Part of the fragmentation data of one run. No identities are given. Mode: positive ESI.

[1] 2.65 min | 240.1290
  ProductMz  norm. int.
=======================
    68.0503          10
    79.0590           9
    80.0518          13
    80.0676           9
    83.0511          10
    95.0654          16
    95.0739          10
    96.0785          28
    96.0837          72
    97.0350          33
    98.0999          13
   108.0517          12
   109.0749          10
   110.1002          11
   112.0817          26
   112.1187          11
   112.9608          16
   114.0555          12
   121.1121          14
   123.0788           9
   123.0892           9
   124.1114         100
   125.0938           9
   125.1089          10
   125.1167          21
   134.0927           8
   135.1185          14
   136.1121          48
   137.0993          10
   138.1003          10
   147.0774          12
   162.1262           9
   165.0911          12
   194.1556          22
   211.1208           8
   226.1478          11

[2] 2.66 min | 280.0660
  ProductMz  norm. int.
=======================
    56.9649           9
    97.9905           9
   105.0437           7
   109.0747          14
   114.9551           8
   120.0795           9
   121.0431           9
   121.0907           7
   128.0680           8
   130.0894          11
   131.0160           9
   132.0802          14
   146.0415           7
   146.0650          23
   146.0719           7
   147.0646          15
   148.1122          15
   150.9835           8
   155.0901          11
   156.0649           9
   174.0528           9
   175.1146          20
   195.9578           8
   201.0533          36
   201.0639          10
   202.0503         100
   202.0683          30
   203.0581          19
   210.0961          10
   220.1413          10
   222.1336          10
   244.1039          16
   244.1290          29
   262.1240           8
   262.1591           8
   263.2201           8

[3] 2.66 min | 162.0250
  ProductMz  norm. int.
=======================
    63.0244          10
    76.0362           8
    80.0499           8
    85.9881           5
    89.0360          18
    89.0413          21
    91.0541           8
    91.0600           4
   101.0354           8
   103.0521           7
   106.0670           4
   116.0461          59
   116.0511         100
   117.0261           5
   117.0533          13
   119.0396           6
   119.0862           4
   120.0466          21
   120.0847          19
   121.0832           4
   121.0902          19
   127.0575           7
   128.0541           5
   128.0627           7
   131.0708           7
   131.0775           6
   132.0775           4
   144.0452          91
   144.0742           4
   145.0448           7
   145.0939           4
   146.0356           4
   146.0961          15
   147.0888           6
   147.1115           5
   156.0899           4

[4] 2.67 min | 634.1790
  ProductMz  norm. int.
=======================
    86.0997           3
   199.1036           2
   204.0836           3
   216.0820           3
   252.0927           3
   266.1678           3
   287.0217           3
   292.1199           2
   305.0440           5
   332.9529           3
   353.0387           3
   371.8409           3
   386.0909           3
   388.9629           3
   394.1572           4
   403.1154           4
   423.0733           3
   450.0781           3
   453.1741           3
   462.1026           3
   472.2823           3
   474.1251           5
   482.9937           3
   505.6805           3
   560.2324           9
   590.2074         100
   591.2023          10
   591.2327           8
   592.2079           3
   592.2302          11
   592.3526           3
   598.1979           6
   617.0499           4
   617.1779           3
   625.3474           3
   634.1808          12

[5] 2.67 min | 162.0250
  ProductMz  norm. int.
=======================
    67.9396           3
    77.0390           2
    79.9484           3
    80.0521           9
    80.9421           4
    82.0525           5
    89.0398          27
    90.0342           4
    90.0462           3
    92.0596           2
    93.0557           3
    94.0664          11
   101.0397           3
   105.0335           2
   106.0778           6
   107.0836           3
   109.0473           4
   116.0498         100
   117.0341           2
   117.0520           7
   117.0624           2
   118.0362           2
   118.0662           4
   120.0456           6
   120.0857           5
   121.0877          10
   132.0822           3
   136.0362           2
   144.0439          79
   145.0372           8
   145.0446           3
   145.0550          12
   145.0779           2
   146.0964          11
   146.1127           4
   147.0985           5

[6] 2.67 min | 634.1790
  ProductMz  norm. int.
=======================
    84.0400           4
   157.0614           5
   256.1604           4
   273.0817           4
   305.0316           6
   325.0756           4
   372.0513           4
   372.1001           6
   372.2290           5
   375.9261           4
   380.1268           4
   392.0878           8
   407.1916           4
   410.0255           6
   455.1565           4
   457.1855           7
   460.1656           5
   465.0335           7
   487.0974           4
   534.1080           5
   590.2084         100
   591.1371           4
   591.1828           5
   591.2148          10
   592.1914           9
   616.1759           4
   616.1924           5
   617.2733           5
   634.1874          18

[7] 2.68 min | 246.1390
  ProductMz  norm. int.
=======================
    72.0458           8
    74.0586           2
    83.0530           2
    83.0908           5
    85.0274           2
    85.0390           2
    86.0602           2
    87.0429           2
    88.0402           4
    99.0446          26
   100.0477           2
   108.0543           2
   111.0426           2
   112.0859           4
   112.1132           6
   113.0598           3
   114.0571           3
   116.0169           5
   116.1043           2
   120.0826           2
   121.0989           2
   128.0699          12
   129.0556           2
   130.0598           2
   134.0948           2
   140.1055           2
   146.0806          19
   147.0905           4
   155.0943           2
   180.0517           4
   201.0500           3
   210.1512           7
   228.1608         100
   229.1586           3
   229.1698           3
   230.2790           2

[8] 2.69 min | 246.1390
  ProductMz  norm. int.
=======================
    55.0569           2
    72.0453          10
    74.0595           3
    83.0872           4
    83.0932           3
    84.0445           3
    85.0284           3
    85.0337           3
    85.0523           2
    86.0387           2
    86.0579           4
    86.0641           3
    91.0568           2
    98.0973           4
    98.9782           2
    99.0390          10
    99.0502          18
   100.0800           3
   112.1079           6
   117.0580           2
   123.0904           2
   126.0899           3
   128.0701          15
   132.0661           2
   144.9803           3
   146.0801          15
   146.0926           2
   147.0883           4
   150.0779           2
   164.0716           2
   170.1256           2
   186.0921           2
   202.0941           2
   210.1392           2
   228.1608         100
   229.1681          12

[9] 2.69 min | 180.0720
  ProductMz  norm. int.
=======================
    68.0507           4
    79.0485           3
    80.0516           3
    81.0471           4
    82.0730           3
    91.0613           4
    92.0567           5
    93.0362           4
    93.0614           5
    94.0657           3
    95.9807          11
    96.9644           4
    98.9651           4
   106.0666          24
   109.9847           4
   112.0487           4
   120.0833         100
   121.0419           4
   121.0854           6
   123.0777          11
   124.0387           5
   130.0735           3
   134.0592           4
   138.0690           4
   138.0950           3
   139.0439           4
   140.0503           4
   147.0737           6
   150.0489           4
   150.0995           6
   162.1253           3
   162.1394           6
   163.1159           5
   164.1032           7
   174.1260           5
   180.0721           4

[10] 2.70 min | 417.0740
  ProductMz  norm. int.
=======================
   118.0690          15
   127.0732          12
   148.0838          23
   171.1112          12
   185.0490          18
   188.1136          12
   193.0103          12
   213.0997          14
   226.9458          18
   230.0661          12
   230.0933          13
   239.0743          25
   242.1041          16
   251.0690          17
   251.1628          14
   255.0476         100
   255.0595          76
   255.1711          12
   255.1804          19
   256.0492          21
   256.0589          12
   256.1519          12
   275.0728          17
   288.2321          12
   289.0541          20
   301.0898          15
   307.1595          14
   329.1008          19
   335.0923          13
   371.1118          45
   373.0490          18
   381.2571          13
   391.1021          12
   399.1705          13
   400.2204          17
   400.2548          36

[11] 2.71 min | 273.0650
  ProductMz  norm. int.
=======================
    71.0579           8
    91.0512           8
    95.0616          11
    96.0519          10
    97.1055           7
    98.0604           8
    98.1025          23
   101.0349           8
   105.0399          10
   107.0901          12
   111.0415           8
   112.0867          16
   114.0945          19
   134.0977          10
   138.0915           9
   140.0771           8
   141.0245          23
   141.0997           9
   146.0667          17
   151.0934           7
   154.0067           8
   156.0703           8
   158.0623           8
   169.0484         100
   170.0472          17
   172.9782          11
   179.0315          29
   179.0411          11
   191.0527           9
   199.1454           8
   215.0511          89
   215.0630          45
   217.1012           8
   227.0943           8
   230.0844          11
   255.0827          11

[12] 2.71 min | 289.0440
  ProductMz  norm. int.
=======================
    81.0700          12
    83.0941           5
    84.0448           5
    87.0456           4
    96.0438          12
    96.0531          11
    98.1063           7
   108.0536           7
   111.0415          22
   111.0492          19
   124.1198           4
   126.0641           8
   128.0680          27
   128.0784          18
   138.0586           4
   143.0759           5
   144.0379           8
   146.1054           8
   149.0196           4
   154.0560           6
   160.0389           4
   163.0852           4
   172.0547          27
   172.0625          69
   190.0606          13
   204.0119           5
   208.0545           8
   229.1014           5
   231.0759           6
   231.0847          14
   232.0864           6
   238.0604           5
   244.0198           4
   254.1404          16
   271.0789           5
   272.1510         100

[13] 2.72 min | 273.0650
  ProductMz  norm. int.
=======================
    84.0888          15
    95.0499           8
    96.9972           6
    97.0450           8
    98.0717           8
   113.0029           6
   114.0614           7
   114.0882           6
   114.9959           7
   124.0265           6
   128.0731           6
   131.0713           7
   131.0796           6
   136.1028           6
   143.0717           6
   146.0703           7
   146.9596           6
   150.0898           7
   161.1077           6
   164.9839          15
   165.0233          15
   166.0900           7
   169.0444          15
   169.0605          17
   170.0709           8
   170.1276          29
   180.0943           6
   187.0948           7
   189.0348           9
   191.1070          10
   197.0434          23
   198.0941           8
   213.1058          11
   215.0533         100
   230.1396          13
   255.0255           6

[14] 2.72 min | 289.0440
  ProductMz  norm. int.
=======================
    67.0565           7
    68.0252           6
    69.0388          11
    95.0910           6
    96.0424          41
    96.0499           7
    99.0963           8
   101.0253           6
   111.0444          82
   114.0543           8
   123.0854          10
   126.0582          10
   128.0723          85
   134.0622           6
   136.0804           7
   140.0363          11
   149.0219           6
   153.1077           6
   157.0832           6
   157.9809           6
   163.0007          10
   172.0610         100
   176.1139          10
   183.9576          13
   186.0763           8
   190.0700           7
   199.0909           7
   210.0408           7
   211.9774           7
   223.0281          10
   231.0833          49
   231.0943          24
   243.1328           9
   254.1400          44
   262.1098           6
   272.1511          97

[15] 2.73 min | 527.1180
  ProductMz  norm. int.
=======================
   140.0736           3
   169.0908           3
   195.0309           4
   201.0745           4
   203.0388           5
   204.0725           4
   221.0291           3
   222.1483           7
   222.1591           4
   223.1539           3
   236.0910           5
   237.0332           4
   246.0408           3
   251.0465           9
   259.0321           3
   277.1152           3
   288.2849           3
   292.0091           4
   304.1499           3
   318.1808           3
   331.1562          10
   337.0664           4
   339.0647           4
   339.6794           3
   347.1000           2
   363.1017           6
   364.2077           4
   365.0850         100
   365.2052           5
   366.0758           3
   366.0928           6
   366.1225           3
   437.1117           4
   492.1440           4
   498.1843           5
   517.3064           3

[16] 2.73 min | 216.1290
  ProductMz  norm. int.
=======================
    55.0528           3
    69.0321           6
    81.0720           3
    83.0879          30
    83.9785           3
    84.0422           2
    84.0900           3
    87.0147           2
    95.0900           2
    99.0085           3
   101.0657           2
   105.0696           2
   112.1133         100
   113.1141           6
   113.9679           3
   116.0697          12
   116.0807           4
   119.0654           3
   133.0043           3
   134.0843          20
   135.0881           3
   138.9754           4
   142.0773           3
   143.0486           3
   144.0808           3
   145.0971           8
   146.0888           2
   154.0814           2
   157.0304           2
   167.0370           2
   168.1174           3
   170.0637           3
   185.0110           3
   188.9924           3
   189.0540           3
   199.0327           3

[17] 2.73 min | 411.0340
  ProductMz  norm. int.
=======================
    86.0982          15
    87.9817          10
   110.9767          27
   115.0010          12
   115.0088          78
   130.0490           8
   133.0183           7
   140.0749           6
   143.0047          44
   160.9979          12
   168.9860          71
   169.0147          14
   181.0661           8
   186.9887          20
   201.0384           9
   201.0480          25
   202.0522          18
   202.0607           7
   204.9811          60
   207.0197          12
   213.0107          13
   215.0330           9
   215.0533          36
   215.0709          12
   220.1366          13
   243.0938          11
   245.0275         100
   245.0416          20
   246.0370          10
   249.0741           9
   255.0807           9
   307.0169          10
   337.1211           6
   377.0768          11
   380.2552          10
   383.1460           8

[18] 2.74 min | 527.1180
  ProductMz  norm. int.
=======================
   128.1072          21
   157.0514          15
   203.0341          20
   208.1357          12
   218.0818          12
   222.1505          34
   235.1897          18
   244.0970          12
   245.0283          31
   259.0882          17
   265.0788          14
   268.0739          13
   272.1618          25
   277.1080          32
   278.1475          31
   317.0198          15
   318.1785          15
   341.9461          13
   348.1676          13
   352.9779          21
   361.0228          14
   364.2008          32
   365.0776         100
   365.1006          72
   365.1365          15
   365.1581          13
   366.0972          53
   377.2058          17
   385.2025          22
   394.2372          16
   398.1315          13
   420.2367          18
   467.2483          16
   475.1711          23
   511.1919          15
   517.6768          14

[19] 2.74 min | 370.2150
  ProductMz  norm. int.
=======================
    99.0603           4
   114.0903          36
   114.0976          15
   119.0861           3
   122.0780           3
   129.1092           7
   132.0998          31
   149.0976           3
   160.9156           4
   160.9914           3
   161.8667           3
   162.0545           9
   176.1255           7
   176.1394           4
   177.0626           5
   191.0360           4
   195.9889           4
   196.9766           4
   209.0829           3
   210.1150           4
   215.0632           4
   219.8586           3
   220.1535         100
   220.1646          31
   221.1578           5
   221.1653           5
   230.8824           5
   243.0948           3
   251.0484           5
   251.0769           4
   264.1552           5
   264.1783           5
   282.9800           3
   299.0955           9
   313.0840           4
   352.1120           4

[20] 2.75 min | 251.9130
  ProductMz  norm. int.
=======================
    70.0720           8
    77.0399           8
    78.0337          22
    78.0409          45
    90.0088          12
    91.0535          10
    94.0659          14
    95.0206           9
   103.0548           8
   106.0274          58
   106.0343          19
   108.0453          15
   111.0594          10
   119.0157          10
   123.1180           8
   126.0991          18
   129.1050          10
   130.0658           7
   134.1021          25
   150.0928          16
   153.0710           7
   153.9242          18
   160.0740          12
   163.1347           8
   171.0709           9
   178.1284           8
   180.1076           7
   188.1456          10
   194.1645          12
   196.0616           9
   206.0910          11
   210.1103           9
   216.1339           8
   221.1030           8
   233.9413         100
   234.1200          10

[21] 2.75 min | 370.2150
  ProductMz  norm. int.
=======================
   112.0461           8
   114.0560           6
   114.0844           6
   114.0918          22
   114.1016          13
   116.0706           6
   132.1020         100
   132.1103          20
   141.9931           6
   144.0706          10
   147.0411          13
   154.0911           6
   154.9105           8
   160.9999           7
   162.0606          10
   165.0898           6
   170.1138           6
   179.1001           7
   180.1118          18
   183.1477           7
   193.0293           5
   197.0455           6
   207.0302           6
   208.0686           7
   208.0983           6
   211.0953           6
   218.1122           8
   220.1592          65
   223.1789           6
   236.1090          22
   244.0530           8
   249.0903           9
   253.0272           6
   254.1499           6
   299.0750           6
   354.2227           7

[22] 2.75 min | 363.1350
  ProductMz  norm. int.
=======================
    86.1012         100
    98.0974          17
   111.0413          58
   123.0964          28
   126.0590          37
   128.9591          17
   129.0536          65
   132.1093          21
   139.0354          36
   139.0430          77
   139.0540          23
   142.0574          21
   157.0516          36
   169.0907          34
   171.0636          17
   174.1499          17
   177.0943          25
   180.1357          17
   184.1390          20
   187.0602          19
   190.0905          56
   214.0806          42
   215.0906          38
   215.1055          29
   216.1049          23
   237.1066          21
   245.1011          32
   259.7580          19
   273.0945          25
   275.1148          22
   303.1277          26
   303.1406          35
   303.1557          37
   319.1459          22
   345.2152          17
   363.1371          68

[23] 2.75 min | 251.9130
  ProductMz  norm. int.
=======================
    78.0228           8
    78.0322          27
    78.0366          25
    78.0770           8
    83.0590           8
    94.0706          24
    97.9799           8
   104.1051          14
   106.0319         100
   107.0473           8
   107.0858          12
   110.9794           9
   111.0539          17
   121.0363           8
   126.0494           9
   126.0955           8
   129.0696          22
   130.0658           9
   133.0926          13
   133.0997          13
   133.9770           8
   137.0771          13
   137.9996          11
   146.1056          11
   161.0771           8
   165.0418          23
   172.1303           9
   176.9563           8
   178.1281          12
   188.1429          14
   190.0429           9
   190.0717           8
   192.1472          13
   233.9422          42
   233.9560          12
   234.1917          10

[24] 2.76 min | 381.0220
  ProductMz  norm. int.
=======================
    86.0975           8
   117.0070          13
   148.9605          10
   150.0631           7
   160.9962          18
   161.9961           7
   163.0151          10
   166.0734          11
   169.0154          12
   169.1370           8
   188.9776           7
   192.1066           8
   201.1239          12
   203.0373          12
   204.9775          47
   204.9881         100
   205.8283          10
   205.9918          14
   208.1593          12
   214.0618           8
   223.1451           7
   233.1012          10
   235.0522           7
   237.1745          10
   237.9134           8
   242.0747          12
   251.8294           8
   266.1049          13
   289.1316           9
   305.1983          12
   316.0970          10
   317.0604           8
   319.0962          17
   322.1313          12
   363.2179           9
   364.0730           8

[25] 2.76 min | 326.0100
  ProductMz  norm. int.
=======================
   109.0108           6
   112.0456           9
   130.0903           7
   148.1020          14
   180.0709           8
   205.0926          11
   221.1360           8
   224.0314           6
   228.7372           6
   232.0289           6
   233.0370         100
   234.0378          10
   234.0515          15
   235.0080           7
   236.1532           7
   245.0388           7
   245.1305           9
   246.0424          29
   246.0554          12
   247.9844          10
   260.0261          23
   261.0267          62
   261.0380          46
   262.0295          14
   262.0454          22
   264.0040          13
   265.0092           8
   277.9789           6
   279.0330          25
   279.0426           9
   279.9937          17
   280.0068          12
   281.0092           9
   295.0191          31
   308.0124          12
   308.0253          29

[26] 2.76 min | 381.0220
  ProductMz  norm. int.
=======================
    87.0051           6
    96.0427           8
    98.9760           9
   105.0770           8
   108.0474           5
   120.0538          16
   128.1460           6
   144.9899           7
   153.0237          12
   155.0035           9
   158.0081           8
   159.1078           6
   160.9890          27
   160.9972          15
   169.0460           9
   181.0391           5
   187.0551           6
   191.9741           7
   196.0773           5
   197.0208          19
   199.9851           7
   204.0242           5
   204.9816         100
   220.0701          13
   220.1404           8
   234.1224          14
   246.9830           6
   274.0795          13
   295.0435           8
   295.1320          10
   299.0901           6
   303.0176           6
   320.1637           6
   321.1613           7
   353.1174           5
   354.1557          12

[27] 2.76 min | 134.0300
  ProductMz  norm. int.
=======================
    51.9397           6
    65.0371           5
    65.0408           9
    65.0447           7
    77.0384          22
    79.0523          13
    79.0570           9
    81.0327           7
    89.0412          30
    90.0430           7
    91.0483           6
    91.0555          32
   114.9246          16
   116.0485         100
   117.0573          12

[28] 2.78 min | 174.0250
  ProductMz  norm. int.
=======================
    65.0423           7
    77.0359           5
    81.0718           5
    91.9326           4
    92.0498           5
    92.0546           5
    93.0616           5
    98.0974          10
   101.0395          13
   102.0346          33
   102.0509           6
   103.0534           4
   104.0471           4
   118.0651           5
   120.0885           5
   128.0481           5
   129.0344          19
   130.0295         100
   130.0651           4
   131.0349          11
   131.0757          25
   132.0513           4
   133.0307           5
   133.0615          10
   140.0481           7
   145.0249           5
   145.0791           4
   146.0928           8
   146.1087          16
   147.0098           4
   147.0478           9
   156.9889           6
   158.0636           4
   158.1033           4
   159.0696           8
   159.1087           5

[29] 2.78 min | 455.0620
  ProductMz  norm. int.
=======================
    97.0052           5
   110.9708           5
   110.9786           9
   115.0052           9
   115.0097          14
   131.1211           4
   133.0152           3
   133.0629           4
   146.0733           4
   154.9635          13
   154.9764           5
   157.0570           9
   164.0805           3
   169.0166           3
   173.0445           4
   187.0285          30
   188.0284           4
   191.0196           3
   191.0603           9
   198.0557           3
   211.1093           4
   213.0087         100
   214.0160          10
   231.0180          65
   232.0266           4
   234.1048           3
   237.0869           3
   263.0311           6
   271.0588           6
   278.1051           3
   281.0379           4
   289.0527          15
   289.0648           8
   290.0631           9
   293.0759           3
   351.1682           3

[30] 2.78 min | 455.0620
  ProductMz  norm. int.
=======================
   110.9769          13
   115.0063           9
   116.0173           5
   138.0558           9
   146.0865           8
   149.0207           5
   154.9575           5
   154.9688          18
   178.0613           4
   187.0284          58
   188.0283           6
   189.0838           4
   191.0643           7
   211.1020           3
   213.0051         100
   213.0138          69
   214.0099          15
   217.9978           4
   227.0600           8
   231.0192          72
   235.1140           4
   248.1369           4
   252.1579           4
   254.1088           6
   271.0511           6
   279.0447           4
   280.1030           7
   281.0422           4
   289.0610          42
   289.0816           6
   290.0746           7
   317.0668           6
   356.1494          10
   368.1736           4
   436.1940           4
   437.1656           3

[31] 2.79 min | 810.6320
  ProductMz  norm. int.
=======================
   111.0408           8
   122.0645           7
   128.0744          36
   128.0799          10
   138.0530          42
   138.0597          31
   168.0675          12
   170.0794          34
   170.0893          23
   171.0879          11
   188.0877          39
   188.0975          58
   197.0864           7
   200.0573          10
   204.0835          19
   218.0624          19
   236.0727           9
   301.1259           7
   355.1564          11
   387.1493           7
   403.1487          15
   405.1524          19
   406.1439          10
   421.1462          60
   422.1573          18
   423.1502          18
   423.1708          29
   424.1696           9
   439.1604           9
   590.2410          11
   608.1252           9
   608.2343         100
   609.2214          10
   609.2401          21
   631.1262           8
   797.3226           8

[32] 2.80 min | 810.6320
  ProductMz  norm. int.
=======================
   110.0570           5
   126.0573          21
   128.0698          18
   138.0553          38
   144.0728           4
   168.0664          20
   170.0821          75
   188.0925         100
   188.1021          33
   189.0866           4
   189.0962           6
   200.0582           4
   204.0852          18
   218.0670          20
   219.8728           5
   236.0840           7
   283.1010          14
   312.1144           3
   391.1647           7
   391.1813           5
   397.1856           5
   403.1359           4
   405.1445          18
   406.1439           8
   421.1425          40
   422.1429           7
   422.1562           5
   423.1593           8
   423.1815          10
   424.1621           4
   608.2306          70
   608.2626           6
   609.2255          27
   614.6540           4
   640.2245           6
   723.4234           3

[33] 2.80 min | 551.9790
  ProductMz  norm. int.
=======================
   123.0936           3
   125.0242           8
   147.0731           3
   175.9526           3
   193.0520           6
   193.9646         100
   193.9723          49
   194.9616           5
   194.9765           8
   209.0926           4
   213.1044           6
   237.9568          71
   238.9552           3
   241.1113           5
   248.1007           4
   254.0400           3
   257.0664           6
   269.9925           5
   270.0112           7
   274.1106           5
   297.0496           3
   321.0706           5
   324.9799           3
   332.0999           4
   334.0666           3
   347.1125           4
   385.0832           7
   385.9809           3
   406.0684           5
   423.1387           3
   450.1708           3
   460.7350           3
   462.1318           5
   472.1663           3
   517.2910           3
   535.2455           3

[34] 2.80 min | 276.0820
  ProductMz  norm. int.
=======================
    81.0316           8
    81.0378           5
    97.0267           9
   108.0451         100
   109.0534           8
   110.0593           4
   126.0530           4
   128.1105           5
   129.0220           8
   129.0548           9
   140.0733          30
   141.0627           7
   141.0838          10
   142.1257           6
   149.0251           6
   175.0893           7
   176.0733           7
   202.0977          12
   216.9909           8
   217.0074          11
   217.1038           9
   218.1062           9
   218.1162           7
   218.1255           9
   222.1482          11
   223.1558           5
   231.0791          13
   231.0924           8
   240.0755           9
   240.1604          37
   241.1687           7
   258.1609           8
   258.1739          21
   258.1897           4
   259.1232           7
   260.1064           7

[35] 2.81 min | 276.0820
  ProductMz  norm. int.
=======================
    81.0333          20
    81.0391           5
    83.0874          15
   108.0449         100
   110.1034           5
   110.9752           9
   112.1200           6
   123.0864           6
   127.0785           5
   130.0660           4
   134.0934           5
   140.0735          25
   145.0945           7
   148.0349           5
   158.0766           6
   158.0838          15
   163.0922          10
   190.1223           5
   191.0900           6
   192.9783           5
   196.1011          10
   199.0330           5
   216.9999           4
   217.1029           5
   217.1114           8
   218.0852           7
   218.1087           8
   219.1219           8
   222.1491          35
   231.0741          27
   231.0894           7
   240.1549          37
   240.1635          36
   241.1599           5
   258.1684          18
   259.1166           5

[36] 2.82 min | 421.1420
  ProductMz  norm. int.
=======================
    98.9779           5
   110.0727           4
   118.0864           6
   145.0639           7
   160.9940          18
   161.0024           6
   169.0215           5
   171.0846           4
   172.0965           4
   173.0134           4
   197.0894           5
   204.9813         100
   204.9948          19
   211.9400           5
   215.0265           7
   215.0883          10
   217.9946           6
   224.1020           6
   240.1578           8
   241.1635           6
   260.1234           5
   271.1150           5
   272.1017           4
   301.0286           7
   301.0385          10
   315.1381           5
   317.1184           8
   317.1412           6
   319.0578           7
   345.0410           7
   356.1754           6
   363.1636          13
   364.1851           5
   365.1054           6
   403.1658          11
   403.2130           8

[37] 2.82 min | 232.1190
  ProductMz  norm. int.
=======================
    53.0009           1
    71.0140           4
    72.0780           1
    73.0761           1
    79.9942           2
    84.0502           2
    85.0356           4
    93.0402           1
    93.9909          17
    99.0086         100
   101.0603          17
   104.0634           2
   106.0654           3
   110.9817           1
   112.0322           1
   112.0576           2
   118.0679           2
   125.0331           2
   128.1065           8
   130.9899           2
   131.0809           2
   134.0737           2
   142.0829           2
   144.0819           4
   148.0690           1
   149.0283           2
   157.0504           4
   158.1005           1
   160.0886           5
   173.1161           2
   173.1260           2
   174.0916           2
   188.1102           1
   192.0650           1
   200.1093           2
   215.1755           1

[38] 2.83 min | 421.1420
  ProductMz  norm. int.
=======================
    98.9742           4
   100.0451           6
   150.0569           3
   153.0189           3
   154.0511           3
   160.9969           7
   169.0143           3
   169.0205           6
   173.0156           5
   173.0974           4
   179.0045           5
   204.9814         100
   215.0308           8
   243.0844           2
   246.0023           2
   258.1719           5
   259.0287           2
   259.1264           2
   260.0483           2
   265.0828           3
   273.0443           3
   276.1191           2
   282.0685           3
   305.1330           3
   319.0485           3
   321.0287           5
   333.1279           2
   335.2159           3
   339.1246           3
   360.0808           8
   361.1211           3
   363.1593           6
   363.1768           4
   371.1729           4
   403.2038           4
   406.7338           2

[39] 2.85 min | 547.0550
  ProductMz  norm. int.
=======================
    83.0548           6
   125.0289           6
   154.9989           5
   162.0479           8
   169.0106           6
   183.0379          14
   197.0100          17
   204.9805         100
   205.9873          11
   215.0193          34
   215.0284          17
   216.0231           6
   246.9961           8
   259.0429          14
   264.9983           8
   265.0071          21
   297.0375           6
   301.0357          11
   303.0207          12
   319.0476          35
   320.0443           6
   320.0617           9
   320.1619          16
   321.0247          24
   321.0449          12
   322.0325          12
   345.0320          24
   363.0310          11
   363.0475          20
   363.9987           8
   368.1195           8
   371.0133           5
   381.0366           5
   381.0569          40
   386.1255          14
   484.0477           6

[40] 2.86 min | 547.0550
  ProductMz  norm. int.
=======================
   133.0929           5
   144.0081           4
   155.0047           6
   192.1282           6
   203.9798           4
   204.9800         100
   205.9765           5
   215.0233          39
   224.1269           6
   237.9792           5
   242.1488           4
   246.9933          22
   252.0598           5
   265.0182          11
   272.1232           5
   287.1230           4
   301.0397          24
   303.0218           7
   319.0468          49
   319.0599          10
   320.0554          10
   321.0234          15
   321.0406          26
   322.0231           4
   322.0393           7
   334.1445           5
   352.9969           4
   363.0390          32
   364.0367          10
   372.0241           5
   381.0276          10
   381.0504          23
   385.1476           9
   386.1225          21
   492.8148           7
   511.1154           5

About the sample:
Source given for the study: cover crops
Preparation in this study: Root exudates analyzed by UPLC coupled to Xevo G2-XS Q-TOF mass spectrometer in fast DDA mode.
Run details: material: root exudate
Study: CoverCrop RootExudates LCMS/MS DDA
Keywords: cover crops
